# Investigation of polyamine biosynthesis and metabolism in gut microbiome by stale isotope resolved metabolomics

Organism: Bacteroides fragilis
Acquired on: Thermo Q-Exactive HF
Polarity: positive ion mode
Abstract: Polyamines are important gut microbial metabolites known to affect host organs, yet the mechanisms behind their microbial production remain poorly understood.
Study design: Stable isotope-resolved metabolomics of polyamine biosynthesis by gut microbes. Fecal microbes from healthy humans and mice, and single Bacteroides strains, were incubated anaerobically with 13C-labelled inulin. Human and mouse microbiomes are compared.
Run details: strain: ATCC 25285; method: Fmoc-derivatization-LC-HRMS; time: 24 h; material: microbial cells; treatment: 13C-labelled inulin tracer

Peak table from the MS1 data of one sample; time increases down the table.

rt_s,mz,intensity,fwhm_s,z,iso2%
820,584.8849,1.4e6,13,2,-
820,247.2421,9.0e5,10,-,-
821,476.3583,5.3e6,11,1,-
821,805.5495,1.8e6,22,-,-
821,339.2895,1.6e6,10,1,-
821,583.8843,1.1e6,2,-,-
821,388.7458,8.0e5,7,-,-
822,459.3316,2.2e6,9,-,-
822,497.2877,1.8e6,11,-,-
822,113.0713,1.5e6,7,-,-
822,95.0609,8.9e5,11,-,-
822,138.0663,8.6e5,3,-,-
822,99.0558,2.1e6,4,-,-
822,304.8692,1.8e6,7,-,-
822,98.0719,1.7e6,13,-,-
822,179.0927,1.1e6,5,-,-
822,76.0400,7.6e5,8,-,-
823,584.3833,1.7e6,13,-,-
824,332.2873,4.2e6,11,-,-
824,314.2771,3.5e6,12,-,-
824,508.3789,1.9e6,32,-,-
824,583.3825,1.4e6,8,-,-
824,353.2667,1.2e6,5,-,-
824,391.7243,1.0e6,4,-,-
824,554.3841,7.7e5,8,2,-
824,685.4357,2.7e6,13,1,10
824,155.1293,1.7e6,5,-,-
824,944.7250,8.1e5,14,-,-
825,81.0454,4.9e6,3,-,-
825,97.0765,3.9e6,4,-,-
825,163.0980,3.7e6,2,-,-
825,140.0819,3.5e6,2,-,-
825,85.0402,3.0e6,2,-,-
825,112.0873,2.9e6,6,-,-
825,113.0713,2.3e6,2,-,-
825,125.0905,1.1e6,5,-,-
825,140.1183,8.2e5,8,-,-
825,113.1077,7.8e5,5,-,-
826,389.2447,9.8e5,13,-,-
827,556.2261,7.6e5,5,-,-
827,542.5145,5.4e6,18,1,21
827,531.4080,3.3e6,28,1,-
827,239.2371,2.4e6,12,-,-
827,388.2440,1.1e6,12,-,-
827,432.2542,8.4e5,7,-,-
827,748.5929,8.4e5,9,1,42
828,553.3858,8.1e5,13,-,-
830,110.0204,1.1e6,8,-,-
830,297.2790,9.8e5,24,1,-
832,568.5666,2.4e6,18,1,-
832,371.3158,8.7e5,17,-,-
833,270.2792,1.0e6,13,-,-
834,81.0454,4.8e6,4,-,-
834,82.0532,2.8e6,5,-,-
836,97.0765,3.0e6,9,-,-
836,87.0923,2.7e6,5,1,-
836,122.0715,2.4e6,9,-,-
836,126.1028,2.1e6,13,1,-
836,582.4731,2.0e6,14,-,-
836,200.2010,5.3e6,11,1,4
836,354.3364,3.0e6,18,1,-
836,427.2517,2.4e6,24,1,-
836,336.3262,2.4e6,15,1,-
836,422.2690,1.2e6,9,1,-
837,98.5125,2.7e6,13,-,-
838,295.2269,1.8e6,12,1,15
838,583.4764,8.6e5,13,1,-
838,81.0454,4.3e6,2,-,-
838,99.0558,2.6e6,2,-,-
838,128.1184,1.6e6,7,-,-
839,111.0921,3.0e6,9,-,-
840,389.1537,4.0e6,10,1,6
840,99.5127,1.5e6,14,-,-
842,110.0717,4.3e6,7,-,-
842,130.1592,3.8e6,17,-,-
842,122.0715,2.2e6,9,-,-
843,812.3693,6.8e6,16,1,21
843,449.3415,4.5e6,37,1,-
844,308.2947,1.9e6,14,-,-
844,834.3513,1.8e6,14,1,18
844,411.3623,1.4e6,8,1,-
844,509.3454,8.9e5,15,-,-
847,113.9640,9.5e5,33,-,-
848,87.0923,2.6e6,9,-,-
848,101.0714,2.5e6,10,-,-
848,163.0979,2.3e6,5,-,-
848,128.1184,1.8e6,7,-,-
848,113.0713,1.7e6,5,-,-
848,99.0922,8.4e5,13,-,-
848,110.0716,4.8e6,5,1,-
848,97.0765,3.3e6,7,-,-
848,122.0715,2.6e6,4,-,-
848,151.0980,1.7e6,6,-,-
848,649.6606,1.4e6,13,-,-
848,136.0870,1.3e6,5,-,-
848,98.0718,1.3e6,12,-,-
848,149.0823,1.2e6,6,-,-
848,165.1136,1.0e6,8,-,-
848,179.0926,8.4e5,8,-,-
849,332.2951,2.4e6,12,-,-
849,140.1183,8.7e5,6,-,-
850,111.0920,3.2e6,4,-,-
850,372.3481,8.1e5,13,1,-
851,282.2215,2.8e6,11,-,-
851,273.2580,1.2e6,9,-,-
851,81.0454,6.5e6,6,-,-
851,82.0532,4.2e6,8,-,-
851,99.0558,3.3e6,9,-,-
851,85.0402,3.0e6,8,-,-
851,650.6635,7.8e5,15,-,-
853,337.9083,1.1e6,5,-,-
853,140.0819,2.7e6,8,-,-
853,125.0905,1.3e6,8,-,-
853,95.0609,9.3e5,10,-,-
854,304.8694,2.0e6,5,-,-
854,109.0764,8.3e5,6,-,-
855,140.1183,8.2e5,3,-,-
857,254.2115,8.0e5,8,-,-
857,338.2896,9.1e5,5,-,-
857,339.3137,8.9e5,7,-,-
857,676.7045,8.7e5,4,-,-
858,338.3996,8.4e5,6,-,-
859,100.5104,1.1e6,2,-,-
859,193.1587,1.3e6,13,-,-
859,131.0857,8.0e5,9,-,-
860,170.1540,9.8e5,13,-,-
860,211.1694,8.6e5,10,-,-
860,208.1697,7.1e6,12,1,-
860,244.1908,6.4e6,12,1,-
860,198.1854,4.9e6,13,-,-
860,338.7761,1.5e6,6,-,-
860,250.1779,1.4e6,10,-,-
860,368.3165,1.0e6,10,-,-
860,438.3004,1.0e6,6,-,-
860,425.2861,9.0e5,13,-,-
860,266.1728,7.9e5,8,-,-
861,173.1325,4.3e6,11,1,-
861,163.0979,2.3e6,4,-,-
861,140.0819,2.1e6,3,-,-
861,138.1027,1.4e6,10,-,-
861,712.3248,7.6e5,9,-,-
861,336.3257,2.4e6,4,-,-
862,325.1911,4.7e6,2,-,-
862,129.1024,2.6e6,5,-,-
862,153.1135,2.4e6,10,-,-
862,585.2149,2.2e6,6,-,-
862,339.3642,2.1e6,10,-,-
862,114.1029,1.5e6,6,-,-
862,217.1198,1.5e6,3,-,-
862,192.1244,1.3e6,5,-,-
862,339.3761,1.0e6,17,-,-
862,105.0702,9.3e5,6,-,-
862,115.0869,8.0e5,18,-,-
862,209.1537,6.9e6,12,1,-
862,191.1431,4.5e6,12,1,-
862,337.9854,2.8e6,5,-,-
862,338.6912,2.8e6,3,-,-
862,555.2255,2.7e6,5,-,-
862,304.8759,2.3e6,4,-,-
862,163.1481,2.3e6,12,-,-
862,95.0860,1.9e6,6,-,-
862,337.9134,1.8e6,7,-,-
862,91.0548,1.6e6,16,-,-
862,121.0650,1.5e6,3,-,-
862,178.0779,1.4e6,3,-,-
862,181.1587,1.1e6,10,-,-
862,107.0859,8.7e5,11,-,-
862,427.1656,8.2e5,3,-,-
862,221.1750,7.9e5,7,-,-
863,114.0917,1.7e6,154,-,-
863,296.2949,1.1e6,21,-,-
863,571.1989,7.8e5,3,-,-
863,175.1481,7.7e5,8,-,-
864,322.3189,6.4e6,25,-,-
864,229.1991,1.9e6,10,-,-
864,723.6602,1.9e6,10,1,-
864,212.2010,1.4e6,25,-,-
864,424.2817,2.5e6,13,-,-
864,409.3112,2.2e6,13,-,-
864,711.3214,1.4e6,10,-,-
865,85.0766,7.4e6,2,-,-
865,124.0871,5.6e6,2,-,-
865,336.3257,2.1e6,4,-,-
865,240.2322,2.0e6,23,-,-
865,338.7726,1.4e6,5,-,-
865,81.0705,8.8e5,15,-,-
865,75.0738,8.1e6,22,-,-
865,75.0751,6.1e6,20,-,-
865,84.5840,5.7e6,25,-,-
865,84.5856,4.1e6,24,-,-
865,336.5467,3.7e6,6,-,-
865,75.1852,3.6e6,21,-,-
865,340.1501,3.6e6,6,-,-
865,303.3041,3.0e6,21,-,-
865,75.1866,2.9e6,20,-,-
865,268.2637,1.9e6,18,-,-
865,226.2165,1.9e6,21,-,-
865,118.0654,1.8e6,14,-,-
865,75.2968,8.9e5,24,-,-
865,84.8349,8.5e5,24,-,-
865,184.9856,8.1e5,28,-,-
866,437.4099,1.3e6,15,-,-
866,75.2980,7.8e5,23,-,-
867,338.3791,3.9e6,21,-,-
867,337.9083,1.4e6,3,-,-
867,339.3136,1.4e6,6,-,-
867,149.1326,8.7e5,14,-,-
867,84.8364,8.3e5,20,-,-
868,254.2477,1.8e6,19,-,-
868,338.7692,1.4e6,4,-,-
868,217.1474,1.0e6,14,-,-
868,703.1367,8.0e5,5,-,-
868,338.3725,4.7e6,27,-,-
868,341.3516,4.5e6,24,-,-
868,304.8690,2.5e6,6,-,-
868,113.0712,1.4e6,5,-,-
869,237.6608,1.2e6,8,-,-
869,304.3087,9.5e5,18,-,-
869,84.4599,8.7e5,25,-,-
869,184.1697,8.3e5,22,-,-
870,97.0765,4.3e6,3,-,-
870,87.0922,2.8e6,5,-,-
870,122.0715,2.2e6,5,-,-
870,137.0822,9.9e5,5,-,-
870,115.0869,8.0e5,9,-,-
871,702.6358,8.6e5,12,-,-
871,323.3225,8.4e5,12,-,-
871,328.3204,9.0e5,9,-,-
872,338.6949,3.7e6,6,1,-
872,365.3006,7.6e5,9,-,-
873,376.3177,1.5e6,10,-,-
873,337.9844,2.4e6,6,-,-
873,701.4089,1.8e6,23,-,-
873,337.9134,1.0e6,5,-,-
873,339.3761,9.6e5,8,-,-
874,558.5096,1.2e6,11,-,-
874,502.2924,1.7e6,10,1,-
875,702.4124,9.0e5,17,-,-
876,123.0793,7.5e6,4,-,-
876,99.0557,2.5e6,6,-,-
877,258.2427,4.4e6,17,-,-
877,481.3140,1.9e6,20,-,-
877,338.7761,1.2e6,7,-,-
877,438.2666,8.4e5,16,-,-
878,304.8684,1.2e6,5,-,-
880,99.0557,2.3e6,5,-,-
880,259.2464,7.9e5,18,-,-
882,130.1592,3.7e6,47,-,-
882,122.0715,2.6e6,10,-,-
882,110.0716,5.4e6,18,-,-
882,126.1028,4.2e6,2,-,-
882,111.0205,3.8e6,27,-,-
882,87.0922,3.6e6,3,-,-
882,111.0920,3.5e6,4,-,-
882,112.0872,3.0e6,5,-,-
882,97.0765,2.9e6,5,-,-
882,128.1184,2.7e6,4,-,-
882,101.0714,2.4e6,5,-,-
882,153.1135,1.9e6,5,-,-
882,113.0712,1.4e6,5,-,-
882,98.0717,1.4e6,15,-,-
882,155.1292,1.3e6,4,-,-
882,138.1027,1.2e6,8,-,-
882,99.0921,1.0e6,5,-,-
882,338.2969,1.0e6,4,-,-
882,95.0609,9.3e5,19,-,-
882,109.0764,9.2e5,16,-,-
882,140.1183,9.0e5,4,-,-
882,192.1244,8.9e5,5,-,-
882,137.0823,8.8e5,15,-,-
882,167.1292,8.6e5,5,-,-
882,113.1077,8.2e5,3,-,-
882,114.1029,8.2e5,14,-,-
883,123.0793,6.9e6,4,-,-
883,81.0453,3.2e6,5,-,-
883,163.0979,3.2e6,5,-,-
883,82.0532,2.7e6,4,-,-
883,140.0819,2.3e6,5,-,-
883,125.0905,1.1e6,11,-,-
884,723.6607,2.0e6,10,1,15
884,304.8759,1.4e6,5,-,-
885,208.1697,4.7e6,11,1,-
885,173.1326,3.3e6,11,1,-
885,175.1482,2.1e6,11,1,-
885,95.0860,1.2e6,15,-,-
885,337.9814,8.1e5,8,-,-
886,334.3105,6.0e6,13,1,-
886,209.1537,5.6e6,10,1,-
886,480.3110,5.2e6,19,-,-
886,198.1853,5.1e6,10,1,-
886,424.2821,3.3e6,9,1,-
886,191.1431,3.0e6,12,1,-
886,193.1588,2.8e6,9,1,-
886,413.2665,2.6e6,11,1,-
886,81.0454,2.6e6,2,-,-
886,250.1779,2.5e6,9,-,-
886,665.4603,2.4e6,24,-,-
886,181.1588,2.4e6,9,1,-
886,211.1694,2.1e6,11,-,-
886,376.3182,1.9e6,6,-,-
886,773.6189,1.7e6,10,1,21
886,101.0795,1.7e6,22,-,-
886,481.2846,1.6e6,23,1,-
886,374.3027,1.5e6,4,-,-
886,266.1729,1.4e6,10,-,-
886,339.3644,1.4e6,7,-,-
886,327.0774,1.3e6,4,-,-
886,352.3204,1.2e6,4,1,-
886,221.1752,1.2e6,9,-,-
886,125.0905,1.1e6,3,-,-
886,362.3035,1.0e6,9,-,-
886,370.3310,1.0e6,9,-,-
886,245.1748,1.0e6,10,-,-
886,179.0927,9.7e5,18,-,-
886,109.1015,8.8e5,15,-,-
886,319.3103,8.5e5,39,-,-
886,482.3178,8.1e5,18,-,-
886,368.3163,7.8e5,11,-,-
886,163.1481,2.5e6,11,1,-
886,680.4803,2.1e6,19,1,-
886,796.6364,1.7e6,10,1,-
886,313.2741,8.1e5,21,-,-
888,122.0715,2.5e6,13,1,-
888,151.0980,2.1e6,14,-,-
888,149.0823,1.3e6,9,-,-
888,190.1088,8.8e5,18,-,-
888,150.1026,7.7e5,21,-,-
888,707.4989,1.8e6,8,-,-
888,136.0870,1.7e6,9,-,-
888,178.1088,8.0e5,13,-,-
888,269.2838,7.8e5,14,-,-
889,393.2197,3.3e6,16,1,-
890,706.4958,3.0e6,10,-,-
890,459.2716,2.8e6,14,1,-
890,455.3345,2.2e6,11,1,-
890,415.3418,2.1e6,11,1,-
890,396.2237,1.0e6,18,-,-
891,454.3148,2.2e6,10,-,-
891,438.2914,1.7e6,13,-,-
891,502.3447,2.0e6,8,-,-
891,81.0453,1.4e6,4,-,-
892,341.3158,1.9e6,10,1,-
893,453.3112,6.0e6,10,-,-
893,258.2065,5.8e6,13,1,-
893,118.0865,4.2e6,15,-,-
893,397.2155,1.7e6,17,1,-
893,140.0683,1.2e6,18,-,-
893,542.3266,1.1e6,12,1,29
893,121.0652,7.6e5,20,-,-
894,474.2407,4.0e6,13,1,10
894,333.3517,8.9e5,16,-,-
894,395.2204,4.5e6,18,-,-
894,476.3289,2.5e6,16,1,-
894,556.4938,1.7e6,11,1,-
894,404.3158,1.3e6,13,1,-
894,341.2684,1.0e6,13,-,-
895,670.4677,2.1e6,16,1,-
895,654.4444,9.7e5,31,1,-
895,522.3582,7.7e5,14,1,-
896,81.0454,3.6e6,2,-,-
896,85.0403,2.2e6,4,-,-
896,99.0558,2.1e6,2,-,-
896,239.2370,1.5e6,12,1,-
897,299.2583,8.0e5,32,-,-
897,118.0866,3.4e6,21,-,-
898,130.1592,2.9e6,4,-,-
899,422.3032,2.1e6,14,1,-
899,653.4412,1.9e6,29,-,-
899,556.5302,9.5e5,24,1,-
899,675.4235,8.2e5,17,-,-
899,546.5278,7.7e5,18,-,-
899,112.0183,1.8e6,33,-,-
899,285.2424,8.4e5,23,-,-
900,155.1292,8.4e5,6,-,-
901,494.3629,1.0e6,19,1,-
903,130.1592,3.2e6,4,-,-
903,179.0925,8.9e5,4,-,-
905,123.0794,7.0e6,3,-,-
905,81.0454,4.0e6,3,-,-
905,85.0402,1.8e6,4,-,-
905,394.3472,7.8e5,30,-,-
909,111.0920,1.6e6,3,-,-
910,111.0206,6.6e6,6,-,-
910,110.0204,2.2e6,19,-,-
910,112.0183,1.9e6,6,-,-
911,99.5127,2.2e6,27,-,-
911,226.2166,9.4e5,14,1,-
911,448.2846,7.9e5,13,1,22
911,283.2632,9.9e5,12,-,-
911,765.5326,8.0e5,38,1,-
913,123.0793,4.4e6,3,-,-
913,81.0454,2.6e6,3,-,-
913,99.0558,2.0e6,4,-,-
913,128.1184,1.7e6,7,-,-
913,113.0713,1.4e6,4,-,-
913,82.0532,1.3e6,7,-,-
913,122.0715,3.1e6,8,-,-
913,126.1028,3.0e6,8,-,-
913,87.0923,2.9e6,4,-,-
913,101.0714,2.4e6,6,1,-
